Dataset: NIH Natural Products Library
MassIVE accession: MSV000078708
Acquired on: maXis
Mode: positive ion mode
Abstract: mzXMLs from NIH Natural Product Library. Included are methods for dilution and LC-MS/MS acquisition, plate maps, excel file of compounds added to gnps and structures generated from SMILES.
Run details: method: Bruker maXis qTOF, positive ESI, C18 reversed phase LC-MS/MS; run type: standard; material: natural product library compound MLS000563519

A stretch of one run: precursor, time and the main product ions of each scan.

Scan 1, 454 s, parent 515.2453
{"mz": [224.087,218.056,207.063,174.942,161.026,145.010,144.020,143.016,142.952,142.137,133.031,132.149,131.827,119.015,115.022,113.013,106.007,105.001],
 "intensity": [5,5,4,5,13,12,20,100,5,5,22,4,5,4,41,5,6,9]}

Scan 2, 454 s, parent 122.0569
{"mz": [107.072,106.065,104.616],
 "intensity": [100,43,10]}

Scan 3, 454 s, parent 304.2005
{"mz": [302.063,289.180,276.167,243.921,217.989,212.240,170.191,136.939],
 "intensity": [30,25,37,16,26,100,16,30]}

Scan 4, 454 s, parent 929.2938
{"mz": [539.397,538.398,537.394,417.191,416.223,416.187,415.187,414.201,369.989,328.350,300.151,284.763,261.031,243.064,203.107,172.114,120.140,117.051],
 "intensity": [15,27,35,24,13,14,100,11,11,13,10,12,10,11,11,46,10,10]}

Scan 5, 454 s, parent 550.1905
{"mz": [548.368,547.337,494.136,445.268,435.192,388.279,378.221,322.170,305.004,304.170,276.158,219.181,217.114,192.063,175.103,171.026,136.123,109.099],
 "intensity": [42,61,54,42,55,40,41,73,51,39,100,40,46,42,41,51,58,43]}

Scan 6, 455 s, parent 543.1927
{"mz": [541.408,540.392,371.158,329.177,295.192,245.019,238.949,234.954,232.957,222.969,216.985,215.195,193.057,184.109,180.942,167.039,166.946,111.039],
 "intensity": [100,71,43,55,52,49,42,80,41,45,43,56,50,45,77,50,52,51]}

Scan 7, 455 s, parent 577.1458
{"mz": [575.407,575.368,573.462,535.755,527.408,496.865,494.313,492.386,463.223,462.273,446.331,411.161,371.171,345.194,242.953,240.960,224.952,183.856],
 "intensity": [100,25,29,26,22,24,20,25,31,26,26,34,27,24,32,27,21,32]}

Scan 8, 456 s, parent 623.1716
{"mz": [621.409,579.336,561.364,560.360,537.389,411.146,320.162,243.952,242.956,237.107,237.076,229.121,222.942,211.096,154.086,145.014,137.016,101.969],
 "intensity": [45,46,29,34,68,29,30,29,100,32,41,32,31,49,30,29,30,32]}

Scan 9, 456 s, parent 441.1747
{"mz": [439.237,438.221,437.212,374.312,371.150,329.036,324.987,309.273,300.302,276.045,185.156,183.120,126.861,125.054],
 "intensity": [85,73,49,100,51,27,54,58,78,78,83,59,17,73]}

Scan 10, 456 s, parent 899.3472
{"mz": [666.375,575.456,540.406,540.370,539.392,538.392,537.393,537.335,501.989,389.253,374.232,369.193,335.206,329.217,322.845,309.140,252.864,175.155],
 "intensity": [5,7,11,6,28,43,100,6,6,6,6,5,5,6,5,8,6,6]}

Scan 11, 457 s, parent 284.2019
{"mz": [282.220,271.111,252.155,240.172,239.149,226.160,225.048,217.883,203.856,199.122,197.000,172.173,102.091],
 "intensity": [71,27,73,71,69,67,96,88,59,100,10,29,73]}

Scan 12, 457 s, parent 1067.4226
{"mz": [874.526,559.346,558.378,558.331,555.366,554.373,553.367,552.411,550.336,538.388,537.395,369.144,313.185,268.962,260.134,239.146,195.123,184.891],
 "intensity": [22,24,57,23,65,57,100,41,26,23,95,24,23,27,31,23,33,21]}

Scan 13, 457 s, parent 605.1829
{"mz": [603.407,545.399,539.394,538.398,537.391,457.250,427.068,305.146,298.274,264.221,251.136,210.988,209.027,208.067,198.995,179.003,164.985,158.926],
 "intensity": [18,10,12,22,100,10,11,9,9,10,11,9,10,10,9,13,11,12]}

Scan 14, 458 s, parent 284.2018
{"mz": [252.155,240.060,238.054,235.133,187.187,153.173,124.015,116.106,102.089],
 "intensity": [73,90,71,85,65,58,10,85,100]}

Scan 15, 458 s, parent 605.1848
{"mz": [603.495,586.402,571.323,540.412,538.395,538.335,537.397,535.321,497.512,274.147,266.967,207.083,196.973,180.982,180.947,180.003,150.070,147.120],
 "intensity": [13,11,10,10,52,11,100,12,11,13,11,10,12,10,14,10,15,14]}

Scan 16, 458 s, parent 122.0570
{"mz": [108.885,107.888,107.072,106.065],
 "intensity": [22,17,100,52]}

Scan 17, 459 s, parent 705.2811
{"mz": [703.522,701.461,671.857,655.904,546.397,537.394,513.117,318.159,295.088,293.168,270.134,254.157,233.078,226.956,226.126,183.109,164.823,102.045],
 "intensity": [73,31,34,38,39,100,45,32,30,40,36,34,34,46,32,30,30,29]}

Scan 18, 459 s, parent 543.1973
{"mz": [541.449,541.406,540.395,403.135,332.119,297.126,293.064,238.963,222.978,220.996,162.938,154.962,151.145,143.009,140.137,119.900,107.088,104.930],
 "intensity": [22,24,100,16,18,19,18,18,17,20,24,17,19,16,21,21,21,16]}

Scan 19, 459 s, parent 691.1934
{"mz": [689.503,679.467,656.801,560.297,538.401,526.233,488.312,448.853,433.300,405.429,332.216,331.216,265.256,219.175,213.086,137.067,119.086,117.090],
 "intensity": [100,74,89,74,79,74,74,69,85,71,73,71,71,76,84,69,77,69]}

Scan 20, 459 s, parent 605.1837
{"mz": [603.406,577.027,568.311,543.373,539.392,538.404,537.391,529.305,347.256,287.888,282.082,219.148,211.097,197.999,193.087,179.998,176.990,133.087],
 "intensity": [21,16,15,19,17,43,100,15,16,17,21,16,20,16,16,15,15,21]}

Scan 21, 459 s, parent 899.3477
{"mz": [897.509,540.379,539.396,538.395,537.487,537.392,422.656,386.212,385.231,383.212,318.155,301.171,261.255,232.133,217.105,149.109,123.965,119.084],
 "intensity": [7,8,20,23,7,100,6,7,11,7,7,7,9,6,7,8,6,6]}

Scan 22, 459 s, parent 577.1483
{"mz": [575.355,574.399,463.217,409.152,404.208,328.729,323.267,261.159,242.955,241.965,240.958,237.115,233.077,194.159,177.163,170.935,131.087,116.022],
 "intensity": [70,85,58,75,81,52,51,55,64,62,100,52,51,61,69,51,50,51]}

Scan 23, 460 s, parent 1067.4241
{"mz": [983.618,607.392,555.365,554.372,553.367,551.414,550.333,544.352,538.398,537.389,517.349,496.411,449.169,401.324,383.321,373.111,320.845,314.188],
 "intensity": [22,23,35,74,100,45,22,24,25,84,28,23,25,23,21,22,23,25]}

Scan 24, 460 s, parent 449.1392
{"mz": [447.276,434.270,365.062,350.360,338.163,337.161,245.134,232.130,231.085,203.098,169.043,149.043,146.096],
 "intensity": [79,36,83,11,60,83,87,100,83,66,85,94,45]}

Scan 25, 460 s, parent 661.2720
{"mz": [659.464,659.262,643.550,616.342,598.418,493.405,488.310,403.160,370.130,331.104,301.209,283.277,249.017,242.211,239.136,237.139,179.072,179.006],
 "intensity": [77,100,92,81,79,83,91,81,92,96,83,98,83,85,85,96,83,91]}

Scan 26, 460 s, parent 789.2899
{"mz": [787.053,729.535,617.407,537.384,534.359,506.273,460.775,448.764,365.180,298.108,297.092,291.156,279.124,279.089,261.076,233.086,189.088,175.129],
 "intensity": [33,43,35,51,32,32,40,36,37,31,81,31,33,72,50,100,33,33]}

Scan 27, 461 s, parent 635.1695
{"mz": [633.453,632.446,576.363,575.351,554.393,524.252,523.246,463.224,307.153,269.100,251.090,233.078,223.097,205.086,187.072,161.093,159.081,133.101],
 "intensity": [18,17,22,48,14,24,17,27,17,17,86,24,32,100,18,14,21,15]}

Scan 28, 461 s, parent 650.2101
{"mz": [647.472,591.400,590.402,569.426,568.422,530.368,479.294,478.274,456.287,438.285,396.260,344.173,326.163,304.153,286.145,284.147,165.056,154.083],
 "intensity": [40,55,100,55,92,34,34,91,56,59,40,40,71,44,46,61,34,63]}

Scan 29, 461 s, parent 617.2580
{"mz": [615.382,580.328,579.410,577.334,421.262,409.140,335.221,294.124,279.156,263.031,242.957,241.957,240.956,233.084,211.045,186.942,168.944,135.124],
 "intensity": [34,39,36,56,30,42,33,43,53,26,63,29,100,45,26,38,38,26]}

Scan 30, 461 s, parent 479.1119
{"mz": [477.392,477.361,477.305,477.235,476.366,440.359,420.307,418.058,371.682,331.125,311.123,266.187,262.070,226.935,179.880,152.988,144.929,116.050],
 "intensity": [49,55,92,81,57,72,64,83,9,68,66,62,51,68,19,100,87,68]}

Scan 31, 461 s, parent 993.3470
{"mz": [663.925,539.392,539.048,538.398,537.391,481.269,480.263,479.264,428.379,419.255,400.208,399.063,363.181,318.852,282.139,199.993,172.109,116.050],
 "intensity": [17,23,17,52,98,18,31,100,17,17,20,20,17,16,23,19,16,19]}

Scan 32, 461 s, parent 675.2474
{"mz": [671.449,635.874,619.380,539.397,538.390,537.388,531.382,441.282,403.140,365.873,302.215,272.209,265.954,242.093,217.128,216.264,165.061,158.158],
 "intensity": [18,19,19,33,35,100,18,20,18,18,20,23,21,19,23,21,20,23]}

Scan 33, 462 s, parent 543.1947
{"mz": [540.395,539.380,512.242,492.146,437.115,432.222,421.156,340.974,334.113,329.106,275.063,247.011,246.017,223.001,201.041,162.933,134.934,123.081],
 "intensity": [100,44,49,32,31,34,36,31,35,50,48,33,31,34,36,39,31,35]}

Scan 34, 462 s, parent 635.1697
{"mz": [632.444,631.436,575.352,463.227,459.263,407.174,269.103,251.090,233.080,223.093,215.069,212.103,211.093,206.085,205.086,187.076,159.084,141.067],
 "intensity": [23,34,47,22,20,20,69,100,30,29,23,21,46,18,78,39,18,17]}

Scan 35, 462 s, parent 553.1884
{"mz": [551.629,551.357,550.649,550.610,550.343,456.725,439.225,438.231,326.330,298.349,252.085,227.091,185.082,173.135,167.066,165.053,139.962,105.056],
 "intensity": [28,100,39,36,24,21,41,18,19,23,33,22,71,17,27,20,20,19]}

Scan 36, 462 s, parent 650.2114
{"mz": [592.414,591.391,590.401,569.423,568.420,508.396,478.291,456.290,434.279,418.267,397.267,396.272,327.164,319.211,286.178,285.152,284.149,183.069],
 "intensity": [27,17,100,22,54,17,17,22,18,18,29,47,18,21,15,35,50,16]}

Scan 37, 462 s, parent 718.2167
{"mz": [716.426,537.386,486.280,334.166,295.116,293.171,288.157,254.156,249.111,242.918,238.889,232.106,214.083,169.052,161.096,147.108,142.092,139.067],
 "intensity": [45,51,43,44,58,68,48,51,100,47,44,45,45,45,45,67,46,43]}

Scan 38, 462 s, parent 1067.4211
{"mz": [555.368,554.378,553.364,552.348,551.354,550.341,549.337,537.383,493.294,491.332,489.299,441.214,440.121,348.217,313.182,284.823,185.082,163.067],
 "intensity": [27,16,100,43,76,40,86,15,16,13,19,14,13,13,20,14,19,13]}

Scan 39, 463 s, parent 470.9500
{"mz": [469.440,469.407,451.390,358.257,267.214,262.212,213.952,203.135,185.012,172.118,170.079,151.033,128.142,119.946,116.054,106.900],
 "intensity": [14,15,17,14,19,13,16,18,12,79,22,20,16,19,100,21]}

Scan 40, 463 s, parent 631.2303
{"mz": [629.467,598.915,575.348,523.252,520.286,519.290,515.343,463.246,329.816,325.176,308.144,269.099,260.136,251.089,233.082,223.094,205.086,187.076],
 "intensity": [37,29,70,33,37,54,39,44,30,39,33,67,28,100,57,31,67,62]}

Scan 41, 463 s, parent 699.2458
{"mz": [697.399,666.857,645.288,642.405,551.512,479.260,390.250,369.131,337.227,311.301,276.160,270.147,251.084,233.156,223.102,206.124,139.130,138.162],
 "intensity": [64,70,66,99,73,64,73,66,81,100,72,64,67,85,85,93,81,70]}

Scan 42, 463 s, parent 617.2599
{"mz": [580.364,579.348,578.326,577.333,538.004,505.087,377.796,294.124,293.171,242.958,240.958,240.109,237.108,207.131,171.062,168.941,162.944,151.074],
 "intensity": [17,21,26,48,17,16,18,17,21,44,100,17,17,20,18,46,16,20]}

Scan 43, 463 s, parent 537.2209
{"mz": [532.686,506.547,503.604,479.120,472.725,472.076,428.969,415.770,371.231,369.204,360.366,349.400,287.348,272.794,234.776,214.043,145.102,137.064],
 "intensity": [33,33,31,33,31,37,31,33,37,100,37,31,33,30,30,33,36,35]}

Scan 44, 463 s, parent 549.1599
{"mz": [546.421,491.327,489.320,439.223,438.215,437.214,434.260,433.252,377.206,225.099,225.075,209.085,207.063,185.080,179.072,167.069,161.060,151.073],
 "intensity": [17,36,29,21,20,36,15,17,25,15,100,16,22,44,18,19,18,47]}

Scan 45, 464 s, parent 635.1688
{"mz": [577.365,576.354,575.354,515.336,279.165,270.104,269.101,252.093,251.090,233.083,223.095,215.071,209.084,205.086,187.076,159.080,133.100,125.063],
 "intensity": [18,20,46,18,20,20,31,19,100,53,16,16,23,46,32,24,16,15]}

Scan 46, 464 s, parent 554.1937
{"mz": [552.353,551.627,551.354,439.229,379.218,379.191,327.986,276.164,260.150,252.133,249.183,226.094,205.085,186.081,185.080,181.113,151.073,130.078],
 "intensity": [43,40,75,38,23,29,21,22,22,22,20,23,20,22,100,22,20,22]}

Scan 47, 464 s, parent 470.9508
{"mz": [469.381,460.998,448.275,342.209,315.905,292.799,286.024,208.081,194.928,174.108,172.117,167.069,166.794,157.082,157.002,151.074,128.142,116.053],
 "intensity": [24,14,16,12,19,12,12,18,16,19,100,13,15,12,13,14,25,49]}

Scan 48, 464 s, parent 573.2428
{"mz": [571.383,528.391,515.369,488.295,463.248,414.326,409.140,403.213,376.179,372.827,348.920,297.027,248.094,247.211,218.230,186.947,168.932,136.107],
 "intensity": [65,62,68,78,100,64,62,71,100,61,71,61,64,67,58,72,78,60]}

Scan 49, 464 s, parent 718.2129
{"mz": [716.420,659.436,658.433,655.427,602.359,546.314,349.175,334.166,316.155,304.163,295.125,277.107,271.143,271.136,270.148,260.166,242.159,131.050],
 "intensity": [100,51,85,69,55,76,66,79,47,50,51,49,53,61,62,66,82,82]}

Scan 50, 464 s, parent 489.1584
{"mz": [487.361,487.310,486.373,472.409,460.367,451.069,431.351,428.367,408.473,378.195,377.193,362.694,265.072,246.089,236.157,215.040,190.049,118.057],
 "intensity": [100,41,35,45,42,46,45,61,42,37,59,61,46,37,48,36,41,35]}

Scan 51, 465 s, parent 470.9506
{"mz": [469.291,468.390,367.219,361.255,350.089,268.753,268.025,266.013,174.112,173.113,172.116,171.959,170.101,166.027,161.058,117.055,116.052,104.118],
 "intensity": [6,6,6,6,6,6,6,7,9,15,100,7,7,6,7,6,54,6]}

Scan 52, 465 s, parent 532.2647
{"mz": [530.406,530.342,529.398,482.389,415.283,404.801,374.299,367.154,227.079,193.085,179.067,173.073,171.088,147.111,143.016,133.035,123.116,104.999],
 "intensity": [61,32,79,30,29,26,22,31,25,23,23,23,28,24,100,32,33,25]}

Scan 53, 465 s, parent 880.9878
{"mz": [476.106,475.098,474.106,473.102,472.106,471.105,371.161,288.035,286.033,268.026,174.112,173.120,172.152,172.116,158.963,130.974,128.142,116.053],
 "intensity": [3,10,16,61,24,100,1,3,8,4,3,6,2,48,2,1,5,15]}

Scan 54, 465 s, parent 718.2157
{"mz": [715.459,659.432,658.426,656.417,621.414,598.408,537.396,344.207,334.160,316.137,288.182,270.146,242.152,213.103,163.063,160.087,108.083,105.061],
 "intensity": [42,55,65,55,29,38,41,29,44,31,54,49,100,35,41,30,30,35]}

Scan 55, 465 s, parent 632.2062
{"mz": [630.398,576.356,575.361,573.396,572.392,569.387,516.335,460.262,325.162,290.140,280.167,269.103,251.091,245.128,209.082,205.087,187.070,159.083],
 "intensity": [33,52,42,60,100,34,42,53,35,51,54,36,79,34,38,86,40,41]}

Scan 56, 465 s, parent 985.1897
{"mz": [475.100,474.104,473.101,472.108,471.103,296.023,288.036,287.040,286.037,270.024,268.022,209.790,174.104,173.120,172.115,128.148,118.048,116.053],
 "intensity": [7,17,56,31,100,4,4,5,5,5,7,3,4,9,70,5,5,24]}

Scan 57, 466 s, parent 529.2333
{"mz": [527.248,335.217,225.077,189.054,185.083,180.078,179.070,167.067,165.059,162.064,161.059,153.102,143.018,137.059,135.048,133.060,107.086,97.028],
 "intensity": [29,29,34,36,31,43,70,30,29,43,100,28,34,28,27,32,28,31]}

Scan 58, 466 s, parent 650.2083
{"mz": [648.449,647.439,647.065,620.402,608.969,568.445,478.283,456.275,396.294,344.178,284.206,242.958,201.072,173.078,155.019,137.061,136.016,119.082],
 "intensity": [53,100,45,45,54,54,48,47,58,48,50,43,44,47,44,50,44,45]}

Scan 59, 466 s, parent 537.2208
{"mz": [535.319,531.116,514.872,510.326,476.523,474.565,459.073,450.387,436.388,418.493,397.851,369.203,357.651,355.126,350.040,296.722,279.711,100.852],
 "intensity": [22,24,23,24,24,24,25,21,26,22,27,100,24,23,22,21,23,22]}

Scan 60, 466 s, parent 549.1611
{"mz": [492.347,490.321,489.319,439.232,437.216,378.197,377.186,226.075,225.075,207.065,189.054,185.081,183.063,179.069,167.070,161.060,139.075,133.065],
 "intensity": [12,15,41,12,33,14,17,14,100,27,21,29,22,32,21,35,14,20]}

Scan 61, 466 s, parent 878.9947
{"mz": [537.392,475.098,474.101,473.103,472.107,471.104,395.161,288.032,286.035,270.022,269.025,268.024,226.954,174.111,173.118,172.115,128.144,116.053],
 "intensity": [1,5,10,56,24,100,1,3,6,2,1,4,1,2,8,49,5,16]}

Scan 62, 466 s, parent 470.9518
{"mz": [302.198,298.985,288.033,284.039,284.021,271.028,210.077,210.020,173.116,172.117,172.003,133.071,129.144,128.146,118.072,117.057,116.054,95.083],
 "intensity": [4,7,7,4,4,4,6,4,22,100,4,4,5,5,4,7,72,4]}

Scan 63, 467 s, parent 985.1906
{"mz": [476.112,475.089,474.104,473.102,472.107,471.105,321.230,312.927,288.031,286.033,275.126,268.023,174.113,173.116,172.116,128.145,120.162,116.053],
 "intensity": [5,13,17,65,34,100,3,4,7,11,3,8,4,7,66,5,4,30]}

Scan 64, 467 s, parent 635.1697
{"mz": [633.414,632.416,576.398,573.396,572.398,463.236,460.265,417.281,404.210,293.175,266.145,251.090,233.080,216.134,207.094,205.084,187.073,177.049],
 "intensity": [75,100,33,44,63,26,27,26,22,25,25,82,59,24,25,44,35,26]}

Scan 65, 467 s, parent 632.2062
{"mz": [630.394,629.398,576.357,573.401,572.388,520.290,516.334,460.271,309.182,308.151,293.173,251.091,244.133,234.153,233.079,226.946,177.093,163.075],
 "intensity": [39,23,23,34,62,41,19,47,21,34,24,100,20,24,29,22,26,20]}

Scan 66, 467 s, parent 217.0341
{"mz": [185.093,163.029,160.072,157.090],
 "intensity": [100,76,84,97]}

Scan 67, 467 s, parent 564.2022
{"mz": [562.375,561.443,561.405,505.371,504.361,483.386,482.379,480.197,392.240,391.237,371.255,370.259,259.134,258.131,240.126,158.966,156.066,128.065],
 "intensity": [36,37,36,49,100,27,44,34,73,26,50,82,40,83,33,40,45,34]}

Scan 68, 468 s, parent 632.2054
{"mz": [630.398,576.346,573.390,572.392,516.333,460.259,308.152,305.171,293.172,290.137,279.155,266.143,251.087,244.130,242.120,233.082,205.088,159.076],
 "intensity": [98,43,64,100,48,68,35,42,71,39,40,47,80,41,40,97,70,48]}

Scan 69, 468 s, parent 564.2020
{"mz": [561.399,551.241,505.360,504.361,483.370,482.376,409.213,393.245,392.243,371.255,370.255,298.909,280.109,258.135,240.118,212.128,166.125,158.966],
 "intensity": [40,36,54,60,51,46,38,73,100,52,56,33,36,75,31,31,31,44]}

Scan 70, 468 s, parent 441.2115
{"mz": [439.341,439.286,424.459,372.150,371.161,287.139,245.131,232.980,218.977,211.126,210.054,205.196,184.961,139.083,135.041],
 "intensity": [65,41,86,53,53,94,69,43,61,76,22,100,86,73,88]}

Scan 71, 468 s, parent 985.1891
{"mz": [549.331,539.404,537.388,475.108,475.093,474.106,473.101,472.105,471.103,405.842,288.030,270.030,268.023,226.084,173.116,172.114,128.143,116.052],
 "intensity": [6,6,7,6,11,19,84,34,100,6,7,11,7,6,9,66,8,18]}

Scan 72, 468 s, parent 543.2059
{"mz": [540.396,531.634,490.305,467.567,435.254,434.250,432.235,403.146,380.156,376.092,342.952,329.117,305.170,208.080,204.988,193.046,182.944,180.949],
 "intensity": [100,34,34,32,39,57,44,35,35,34,33,51,33,30,34,39,68,48]}

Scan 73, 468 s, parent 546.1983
{"mz": [544.377,543.395,490.318,489.318,437.211,435.252,434.246,377.195,281.136,243.070,225.074,217.131,189.054,183.069,179.073,168.999,165.056,105.072],
 "intensity": [30,56,16,34,28,19,45,21,20,19,100,16,25,24,14,20,14,15]}

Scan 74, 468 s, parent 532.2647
{"mz": [530.411,530.381,530.289,529.399,529.366,463.299,408.268,228.987,217.111,178.091,167.981,167.072,163.080,145.017,144.016,143.018,139.076,121.066],
 "intensity": [34,44,37,85,38,32,32,34,34,30,40,39,38,32,30,100,77,36]}
